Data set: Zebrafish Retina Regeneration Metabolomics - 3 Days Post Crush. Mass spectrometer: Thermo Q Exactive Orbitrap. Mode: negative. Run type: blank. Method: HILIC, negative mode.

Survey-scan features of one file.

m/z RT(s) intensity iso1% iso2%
200.859 178 1.9e5 - -
314.806 178 7.8e4 - -
264.951 178 3.3e4 - -
105.045 179 5.0e4 - -
215.860 179 4.0e4 - -
245.800 179 3.5e4 - -
113.035 180 3.2e4 - -
116.941 181 7.4e4 - -
133.040 181 4.0e4 - -
143.034 182 3.7e4 - -
367.892 182 3.6e4 - -
283.894 182 3.0e4 - -
134.035 183 7.0e4 - -
185.932 183 5.4e4 - -
180.956 183 3.7e4 - -
139.051 183 3.5e4 - -
127.049 183 2.9e4 - -
316.803 183 2.8e4 - -
161.943 184 3.5e4 - -
396.765 184 3.2e4 - -
281.886 184 3.2e4 - -
116.941 185 4.8e4 - -
171.077 185 2.7e4 - -
218.852 186 1.7e5 - -
184.937 186 7.2e4 - -
205.160 186 3.9e4 - -
144.959 186 3.2e4 - -
196.994 186 3.2e4 - -
238.836 187 4.1e4 - -
181.940 188 9.9e4 - -
465.010 188 5.9e4 - -
326.240 188 4.6e4 - -
141.055 188 3.1e4 - -
138.889 190 7.2e4 - -
147.029 190 6.8e4 - -
113.925 190 3.3e4 - -
372.765 190 3.2e4 - -
139.998 190 2.5e4 - -
170.090 191 3.9e4 - -
164.102 193 4.0e4 - -
146.053 193 3.8e4 - -
350.284 194 5.1e4 - -
221.182 194 3.0e4 - -
288.900 194 3.0e4 - -
249.150 195 4.4e4 - -
191.858 195 4.2e4 - -
292.802 196 4.7e4 - -
130.095 196 4.3e4 - -
142.040 196 3.9e4 - -
218.837 196 3.0e4 - -
163.949 196 2.8e4 - -
147.004 196 2.6e4 - -
83.929 197 3.1e4 - -
97.930 197 2.6e4 - -
134.917 198 3.7e4 - -
168.030 198 3.2e4 - -
191.858 198 3.1e4 - -
157.061 200 3.3e4 - -
367.892 200 2.9e4 - -
202.908 201 2.8e4 - -
116.021 201 2.5e4 - -
130.058 202 3.1e4 - -
168.910 202 2.9e4 - -
138.030 202 2.8e4 - -
127.049 203 3.7e4 - -
141.020 203 3.2e4 - -
178.844 204 5.4e4 - -
234.907 204 3.4e4 - -
172.106 204 3.3e4 - -
167.877 204 2.7e4 - -
232.846 206 9.5e4 - -
167.892 206 3.7e4 - -
155.004 206 3.7e4 - -
215.981 206 3.2e4 - -
152.043 206 2.5e4 - -
176.843 207 4.8e4 - -
136.040 207 3.3e4 - -
138.875 207 2.8e4 - -
215.860 207 2.7e4 - -
151.026 208 1.5e5 - -
178.844 208 5.7e4 - -
116.914 208 5.6e4 - -
124.003 208 3.6e4 - -
338.796 209 1.8e5 - -
180.842 209 7.9e4 - -
116.941 209 7.2e4 - -
147.029 209 6.4e4 - -
173.045 209 3.9e4 - -
221.082 209 3.2e4 - -
182.955 209 3.0e4 - -
215.093 210 4.2e4 - -
127.873 210 3.3e4 - -
212.927 210 2.7e4 - -
169.833 211 1.6e5 - -
336.797 211 1.1e5 - -
350.761 211 3.3e4 - -
143.964 211 3.3e4 - -
215.129 211 3.1e4 - -
132.946 212 3.4e4 - -
158.942 213 7.5e4 - -
